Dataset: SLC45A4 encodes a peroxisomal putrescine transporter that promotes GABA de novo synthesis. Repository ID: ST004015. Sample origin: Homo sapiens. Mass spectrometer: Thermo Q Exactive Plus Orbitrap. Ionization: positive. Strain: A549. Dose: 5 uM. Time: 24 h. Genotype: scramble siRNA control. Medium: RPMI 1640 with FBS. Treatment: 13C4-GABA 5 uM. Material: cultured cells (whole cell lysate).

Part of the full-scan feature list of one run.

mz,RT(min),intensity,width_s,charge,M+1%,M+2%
247.166,1.54,2.6e5,26,1,12,-
162.008,1.54,1.9e5,18,-,-,-
189.018,1.54,1.0e5,24,-,-,-
342.034,1.54,6.4e4,13,-,-,-
84.081,1.54,6.2e4,13,-,-,-
150.112,1.54,6.2e4,18,-,-,-
202.180,1.54,5.8e4,26,-,-,-
145.097,1.54,5.0e4,28,-,-,-
242.046,1.54,4.7e4,7,-,-,-
78.956,1.54,3.8e4,8,-,-,-
185.049,1.54,3.5e4,5,-,-,-
444.932,1.54,3.4e4,5,-,-,-
202.056,1.55,1.6e5,20,-,-,-
145.985,1.55,6.3e4,33,-,-,-
141.983,1.55,5.6e4,25,-,-,-
199.949,1.56,5.2e4,19,-,-,-
332.990,1.56,5.2e4,15,-,-,-
244.066,1.56,4.8e4,11,-,-,-
127.123,1.56,3.9e4,5,-,-,-
143.081,1.56,3.6e4,22,-,-,-
191.018,1.56,3.3e4,5,-,-,-
227.069,1.56,1.1e5,20,-,-,-
132.102,1.56,7.5e4,34,-,-,-
142.035,1.57,1.8e5,26,-,-,-
195.031,1.57,3.8e4,16,-,-,-
288.944,1.58,3.5e4,28,-,-,-
132.089,1.58,3.2e4,3,-,-,-
182.991,1.58,5.1e4,18,-,-,-
240.167,1.58,3.8e4,3,-,-,-
436.965,1.58,3.5e4,4,-,-,-
158.165,1.59,1.3e5,27,-,-,-
226.072,1.59,8.2e4,18,-,-,-
296.956,1.59,7.4e4,27,-,-,-
325.018,1.59,4.5e4,20,-,-,-
220.970,1.59,7.8e4,19,-,-,-
223.096,1.59,3.1e4,7,-,-,-
401.206,1.60,6.5e4,32,-,-,-
252.939,1.60,6.2e4,18,-,-,-
175.985,1.60,4.4e4,26,-,-,-
360.978,1.60,3.2e4,6,-,-,-
362.928,1.60,3.2e4,2,-,-,-
120.987,1.60,8.6e4,15,-,-,-
237.945,1.60,6.6e4,30,-,-,-
180.995,1.60,6.2e4,21,-,-,-
116.071,1.60,5.7e4,25,-,-,-
113.071,1.60,5.0e4,34,-,-,-
101.060,1.60,3.8e4,2,-,-,-
384.976,1.60,3.6e4,7,-,-,-
99.056,1.60,3.6e4,6,-,-,-
166.107,1.60,3.1e4,3,-,-,-
215.223,1.61,7.2e4,20,-,-,-
102.055,1.61,5.4e4,27,-,-,-
262.112,1.61,4.4e4,12,-,-,-
87.092,1.62,7.2e4,39,-,-,-
300.023,1.62,3.7e4,7,-,-,-
536.165,1.62,3.7e4,4,-,-,-
207.077,1.62,3.7e4,4,-,-,-
91.052,1.62,3.5e4,3,-,-,-
287.220,1.62,3.5e4,7,-,-,-
250.941,1.62,5.3e4,20,-,-,-
132.065,1.62,4.1e4,33,-,-,-
204.945,1.63,5.3e4,34,-,-,-
94.071,1.63,3.5e4,4,-,-,-
164.007,1.63,7.6e4,19,-,-,-
420.278,1.63,6.0e4,26,-,-,-
235.912,1.64,1.2e5,24,-,-,-
354.962,1.64,5.7e4,16,-,-,-
233.914,1.65,1.3e5,24,-,-,-
273.189,1.65,4.5e4,36,-,-,-
400.270,1.65,3.2e4,4,-,-,-
99.092,1.66,5.7e4,36,-,-,-
222.112,1.66,3.6e4,4,-,-,-
132.089,1.66,3.3e4,2,-,-,-
113.107,1.66,1.4e5,40,-,-,-
422.320,1.66,3.5e4,4,-,-,-
138.968,1.67,4.8e4,16,-,-,-
134.081,1.67,4.1e4,23,-,-,-
201.996,1.67,3.8e4,5,-,-,-
101.060,1.67,3.2e4,2,-,-,-
149.013,1.68,2.2e5,32,-,-,-
759.220,1.69,3.9e4,31,-,-,-
179.994,1.70,8.2e4,19,-,-,-
89.108,1.70,6.2e4,34,-,-,-
103.956,1.71,4.6e4,26,-,-,-
182.009,1.71,3.5e4,5,-,-,-
196.126,1.71,3.5e4,9,-,-,-
758.220,1.71,5.1e4,38,-,-,-
704.521,1.72,6.3e4,8,-,-,-
422.320,1.72,4.5e4,5,-,-,-
239.018,1.72,4.4e4,21,-,-,-
720.586,1.72,3.8e4,10,-,-,-
196.154,1.72,1.6e5,33,-,-,-
718.536,1.72,4.4e4,6,-,-,-
747.570,1.72,4.2e4,4,-,-,-
811.601,1.72,3.6e4,9,-,-,-
812.613,1.72,3.2e4,3,-,-,-
785.586,1.73,4.9e4,9,-,-,-
809.586,1.73,4.5e4,10,-,-,-
766.535,1.73,3.7e4,2,-,-,-
772.581,1.73,3.6e4,3,-,-,-
750.541,1.73,3.3e4,4,-,-,-
806.567,1.74,3.8e4,3,-,-,-
151.011,1.74,9.9e4,32,-,-,-
85.076,1.74,7.3e4,36,-,-,-
725.528,1.74,3.9e4,5,-,-,-
760.219,1.74,3.4e4,19,-,-,-
769.554,1.75,4.0e4,5,-,-,-
445.383,1.75,4.3e4,24,-,-,-
84.064,1.75,3.2e4,2,-,-,-
214.987,1.76,8.6e4,17,-,-,-
619.881,1.77,6.5e4,4,-,-,-
320.895,1.77,3.9e4,23,-,-,-
286.248,1.77,3.4e4,23,-,-,-
552.909,1.77,1.7e5,4,1,18,-
569.936,1.77,1.3e5,4,-,-,-
578.904,1.77,1.1e5,12,-,-,-
535.882,1.77,6.0e4,6,-,-,-
536.164,1.77,3.6e4,11,-,-,-
201.996,1.77,3.2e4,2,-,-,-
245.971,1.78,6.9e4,42,-,-,-
287.220,1.78,3.4e4,19,-,-,-
145.133,1.78,3.3e4,18,-,-,-
423.944,1.79,3.6e4,14,-,-,-
239.944,1.79,3.3e4,10,-,-,-
213.970,1.79,3.1e4,7,-,-,-
238.937,1.81,4.2e4,26,-,-,-
156.149,1.81,3.5e4,20,-,-,-
101.108,1.81,6.7e4,28,-,-,-
147.993,1.83,3.2e4,12,-,-,-
182.009,1.84,3.3e4,16,-,-,-
203.995,1.84,1.6e5,98,-,-,-
832.238,1.85,4.5e4,30,-,-,-
341.941,1.85,3.3e4,15,-,-,-
279.919,1.86,5.8e4,33,-,-,-
247.968,1.86,3.9e4,34,-,-,-
200.033,1.87,4.4e4,12,-,-,-
347.958,1.88,5.0e4,36,-,-,-
610.183,1.90,3.2e4,17,-,-,-
197.960,1.90,3.8e4,20,-,-,-
532.160,1.90,3.6e4,15,-,-,-
98.072,1.91,3.8e4,26,-,-,-
382.968,1.92,4.1e4,23,-,-,-
265.955,1.93,1.8e5,20,-,-,-
211.096,1.93,5.0e4,29,-,-,-
305.948,1.93,4.5e4,18,-,-,-
199.169,1.93,4.2e4,20,-,-,-
185.080,1.93,4.1e4,18,-,-,-
250.177,1.93,3.9e4,13,-,-,-
316.125,1.93,3.5e4,13,-,-,-
120.056,1.93,3.2e4,18,-,-,-
99.056,1.94,3.6e4,21,-,-,-
262.113,1.95,4.2e4,23,-,-,-
399.177,1.96,3.5e4,18,-,-,-
382.256,1.96,3.1e4,14,-,-,-
189.970,1.97,5.4e4,13,-,-,-
157.049,1.98,7.9e4,26,-,-,-
157.133,1.98,3.5e4,21,-,-,-
129.018,1.98,3.4e4,13,-,-,-
149.059,2.00,2.3e5,27,-,-,-
232.169,2.00,6.4e4,28,-,-,-
224.979,2.00,1.9e5,17,-,-,-
118.065,2.00,5.1e4,24,-,-,-
243.083,2.00,4.4e4,17,-,-,-
264.253,2.01,9.1e4,234,-,-,-
315.122,2.02,1.5e5,26,-,-,-
247.153,2.02,3.7e4,14,-,-,-
246.170,2.02,3.2e4,12,-,-,-
417.376,2.02,3.1e4,11,-,-,-
162.907,2.02,8.9e4,14,-,-,-
227.211,2.02,3.4e4,13,-,-,-
155.106,2.02,3.3e4,12,-,-,-
372.319,2.02,3.3e4,13,-,-,-
257.099,2.03,3.5e4,17,-,-,-
324.216,2.03,5.5e4,14,-,-,-
268.980,2.03,4.1e4,6,-,-,-
308.206,2.03,3.7e4,13,-,-,-
216.128,2.03,3.3e4,10,-,-,-
181.133,2.03,3.3e4,13,-,-,-
180.138,2.03,3.2e4,17,-,-,-
374.062,2.03,3.2e4,9,-,-,-
157.083,2.04,1.2e5,7,-,-,-
192.944,2.04,1.2e5,6,-,-,-
247.884,2.04,5.6e4,8,-,-,-
268.930,2.04,5.1e4,9,-,-,-
229.068,2.04,4.0e4,17,-,-,-
105.034,2.05,8.9e4,25,-,-,-
147.080,2.05,8.1e4,23,-,-,-
203.091,2.05,6.9e4,18,-,-,-
251.046,2.05,5.4e4,16,-,-,-
168.025,2.05,3.9e4,9,-,-,-
225.029,2.05,2.1e5,11,-,-,-
117.102,2.05,1.5e5,14,-,-,-
124.076,2.05,9.1e4,9,-,-,-
259.153,2.05,8.7e4,25,-,-,-
198.185,2.05,6.9e4,17,-,-,-
158.096,2.05,4.9e4,36,-,-,-
237.169,2.05,4.8e4,11,-,-,-
194.153,2.05,4.6e4,13,-,-,-
277.921,2.05,4.5e4,4,-,-,-
240.144,2.05,3.9e4,12,-,-,-
236.185,2.05,3.7e4,7,-,-,-
165.091,2.05,3.6e4,17,-,-,-
408.229,2.05,3.3e4,7,-,-,-
142.976,2.05,3.2e4,8,-,-,-
125.107,2.05,3.2e4,9,-,-,-
296.242,2.06,1.2e5,9,-,-,-
129.102,2.06,8.8e4,77,-,-,-
208.169,2.06,8.4e4,12,-,-,-
256.154,2.06,7.3e4,94,-,-,-
262.164,2.06,6.2e4,13,-,-,-
214.983,2.06,5.1e4,3,-,-,-
182.138,2.06,4.8e4,8,-,-,-
302.196,2.06,4.1e4,28,-,-,-
284.185,2.06,2.9e5,17,1,16,-
217.107,2.06,1.7e5,20,-,-,-
436.341,2.06,1.6e5,17,1,32,-
224.186,2.06,1.5e5,22,-,-,-
193.002,2.06,1.5e5,5,-,-,-
416.373,2.06,1.2e5,18,-,-,-
336.310,2.06,1.1e5,14,-,-,-
381.253,2.06,1.1e5,19,-,-,-
329.243,2.06,1.0e5,13,-,-,-
273.253,2.06,9.9e4,10,-,-,-
117.091,2.06,9.4e4,16,-,-,-
205.993,2.06,7.4e4,100,-,-,-
268.211,2.06,6.9e4,12,-,-,-
110.060,2.06,6.1e4,7,-,-,-
292.284,2.06,6.0e4,17,-,-,-
208.154,2.06,5.8e4,13,-,-,-
252.216,2.06,5.5e4,6,-,-,-
178.986,2.06,4.9e4,3,-,-,-
312.201,2.06,4.2e4,2,-,-,-
464.234,2.06,3.8e4,9,-,-,-
267.195,2.06,3.6e4,18,-,-,-
163.968,2.07,1.8e5,38,-,-,-
310.222,2.07,1.4e5,17,-,-,-
192.138,2.07,1.3e5,17,-,-,-
326.253,2.07,1.2e5,15,-,-,-
135.101,2.07,1.1e5,12,-,-,-
388.341,2.07,1.0e5,38,-,-,-
293.195,2.07,8.1e4,22,-,-,-
167.964,2.07,7.7e4,25,-,-,-
291.252,2.07,7.7e4,18,-,-,-
352.305,2.07,7.1e4,17,-,-,-
324.274,2.07,7.0e4,17,-,-,-
128.107,2.07,5.6e4,11,-,-,-
301.211,2.07,5.6e4,22,-,-,-
194.997,2.07,5.5e4,4,-,-,-
167.106,2.07,5.4e4,9,-,-,-
296.206,2.07,5.2e4,15,-,-,-
180.159,2.07,5.1e4,11,-,-,-
338.253,2.07,4.4e4,11,-,-,-
248.185,2.07,3.8e4,4,-,-,-
308.279,2.08,2.7e5,20,-,-,-
207.159,2.08,1.5e5,17,-,-,-
309.226,2.08,1.4e5,18,-,-,-
399.250,2.08,1.1e5,22,-,-,-
419.315,2.08,8.3e4,98,-,-,-
252.180,2.08,7.7e4,11,-,-,-
191.164,2.08,7.7e4,12,-,-,-
304.248,2.08,6.8e4,33,-,-,-
122.096,2.08,6.8e4,15,-,-,-
207.017,2.08,5.2e4,4,-,-,-
218.154,2.08,5.1e4,18,-,-,-
267.171,2.08,4.8e4,18,-,-,-
172.133,2.08,4.7e4,16,-,-,-
163.133,2.08,1.8e5,16,-,-,-
371.315,2.08,1.3e5,92,-,-,-
102.034,2.08,1.1e5,10,-,-,-
235.154,2.08,1.0e5,14,-,-,-
165.112,2.08,9.9e4,7,-,-,-
247.226,2.08,9.6e4,22,-,-,-
306.263,2.08,9.1e4,10,-,-,-
101.060,2.08,8.1e4,20,-,-,-
368.264,2.08,7.7e4,13,-,-,-
310.201,2.08,7.6e4,13,-,-,-
111.039,2.08,6.5e4,5,-,-,-
158.154,2.09,1.4e5,15,-,-,-
165.965,2.09,1.3e5,32,-,-,-
274.273,2.09,9.9e4,6,-,-,-
587.365,2.09,7.6e4,1,-,-,-
491.308,2.09,7.1e4,2,-,-,-
170.117,2.09,5.8e4,9,-,-,-
238.165,2.09,4.8e4,18,-,-,-
115.075,2.09,4.4e4,19,-,-,-
691.508,2.09,1.1e5,5,-,-,-
738.540,2.09,1.1e5,5,-,-,-
191.127,2.09,9.5e4,12,-,-,-
304.284,2.09,8.3e4,7,-,-,-
249.206,2.09,5.3e4,16,-,-,-
228.232,2.10,2.7e5,37,-,-,-
186.221,2.10,1.3e5,4,-,-,-
878.569,2.10,7.2e4,5,-,-,-
182.117,2.10,6.3e4,19,-,-,-
494.360,2.10,6.0e4,4,-,-,-
281.164,2.10,5.0e4,41,-,-,-
326.377,2.10,1.9e5,4,-,-,-
722.510,2.10,1.7e5,4,-,-,-
508.303,2.10,1.6e5,4,-,-,-
907.603,2.10,1.3e5,3,-,-,-
480.344,2.10,1.2e5,4,-,-,-
400.270,2.10,1.0e5,7,-,-,-
844.650,2.10,9.1e4,7,-,-,-
343.295,2.10,8.7e4,5,-,-,-
480.308,2.10,8.0e4,4,-,-,-
693.121,2.10,7.0e4,3,2,99,-
352.132,2.10,6.6e4,4,-,-,-
664.526,2.10,6.5e4,3,-,-,-
749.619,2.10,6.2e4,4,-,-,-
688.490,2.10,6.0e4,4,-,-,-
186.185,2.10,5.7e4,6,-,-,-
692.521,2.11,2.9e5,4,1,45,-
152.107,2.11,2.7e5,5,-,-,-
717.560,2.11,2.7e5,4,-,-,-
742.535,2.11,2.7e5,4,1,69,-
524.334,2.11,2.6e5,4,1,30,-
312.362,2.11,2.5e5,4,1,26,-
335.105,2.11,2.5e5,4,-,-,-
256.175,2.11,2.2e5,6,-,-,-
794.566,2.11,2.1e5,4,1,48,-
792.552,2.11,1.9e5,5,1,46,-
707.136,2.11,1.6e5,2,2,68,-
438.297,2.11,1.5e5,4,-,-,-
876.557,2.11,1.5e5,4,-,-,-
674.509,2.11,1.4e5,4,-,-,-
640.678,2.11,1.4e5,4,-,-,-
244.263,2.11,1.3e5,4,-,-,-
434.338,2.11,1.1e5,4,-,-,-
860.613,2.11,9.9e4,4,-,-,-
702.504,2.11,9.9e4,4,-,-,-
160.042,2.11,9.8e4,5,-,-,-
158.190,2.11,9.6e4,3,-,-,-
729.559,2.11,9.4e4,4,-,-,-
86.060,2.11,8.5e4,3,-,-,-
237.196,2.11,8.0e4,2,-,-,-
454.292,2.11,7.8e4,3,-,-,-
778.536,2.11,7.7e4,3,-,-,-
688.526,2.11,7.3e4,2,-,-,-
298.346,2.11,7.2e4,4,-,-,-
242.284,2.11,7.2e4,3,-,-,-
256.299,2.11,7.0e4,2,-,-,-
168.102,2.11,6.3e4,10,-,-,-
360.362,2.11,5.8e4,3,-,-,-
476.306,2.11,5.2e4,4,-,-,-
690.541,2.11,2.9e5,4,1,45,-
702.539,2.11,2.6e5,5,-,-,-
729.588,2.11,2.2e5,3,-,-,-
482.360,2.11,2.2e5,4,-,-,-
838.628,2.11,2.1e5,4,1,57,-
796.581,2.11,2.1e5,4,1,48,-
345.327,2.11,2.1e5,4,2,64,-
335.346,2.11,2.0e5,3,2,46,-
230.247,2.11,2.0e5,5,-,-,-
700.526,2.11,1.8e5,5,1,45,-
550.349,2.11,1.6e5,4,-,-,-
401.409,2.11,1.6e5,4,-,-,-
880.588,2.11,1.5e5,4,1,46,-
717.589,2.11,1.4e5,4,-,-,-
387.394,2.11,1.4e5,5,-,-,-
804.551,2.11,1.4e5,6,1,64,-
482.323,2.11,1.4e5,4,-,-,-
799.667,2.11,1.2e5,3,-,-,-
780.588,2.11,1.2e5,4,-,-,-
508.375,2.11,1.1e5,3,-,-,-
494.323,2.11,1.1e5,3,-,-,-
650.438,2.11,1.1e5,5,-,-,-
144.174,2.11,1.1e5,3,-,-,-
466.328,2.11,1.0e5,4,-,-,-
840.571,2.11,9.0e4,4,-,-,-
468.307,2.11,8.4e4,2,-,-,-
214.252,2.11,8.0e4,3,-,-,-
302.305,2.11,7.5e4,4,-,-,-
258.279,2.11,7.0e4,3,-,-,-
818.601,2.11,7.0e4,3,-,-,-
822.596,2.11,6.6e4,4,-,-,-
300.289,2.12,2.7e5,5,1,24,-
690.505,2.12,2.6e5,4,-,-,-
524.370,2.12,2.5e5,5,1,31,-
212.149,2.12,2.4e5,7,-,-,-
415.425,2.12,2.4e5,4,1,26,-
284.330,2.12,1.8e5,3,-,-,-
344.227,2.12,1.6e5,4,-,-,-
305.302,2.12,1.4e5,4,-,-,-
300.201,2.12,1.4e5,6,-,-,-
798.597,2.12,1.3e5,4,1,69,-
887.561,2.12,1.3e5,4,1,53,-
776.553,2.12,1.2e5,4,-,-,-
852.558,2.12,1.2e5,3,-,-,-
820.615,2.12,1.1e5,4,-,-,-
184.073,2.12,1.1e5,4,-,-,-
778.571,2.12,9.7e4,5,-,-,-
822.633,2.12,9.7e4,3,-,-,-
738.505,2.12,9.7e4,5,-,-,-
714.541,2.12,8.8e4,4,-,-,-
526.313,2.12,7.3e4,5,-,-,-
830.564,2.12,7.3e4,6,-,-,-
854.570,2.12,7.0e4,3,-,-,-
229.235,2.12,6.8e4,2,-,-,-
932.617,2.12,6.7e4,3,-,-,-
809.650,2.12,6.6e4,3,-,-,-
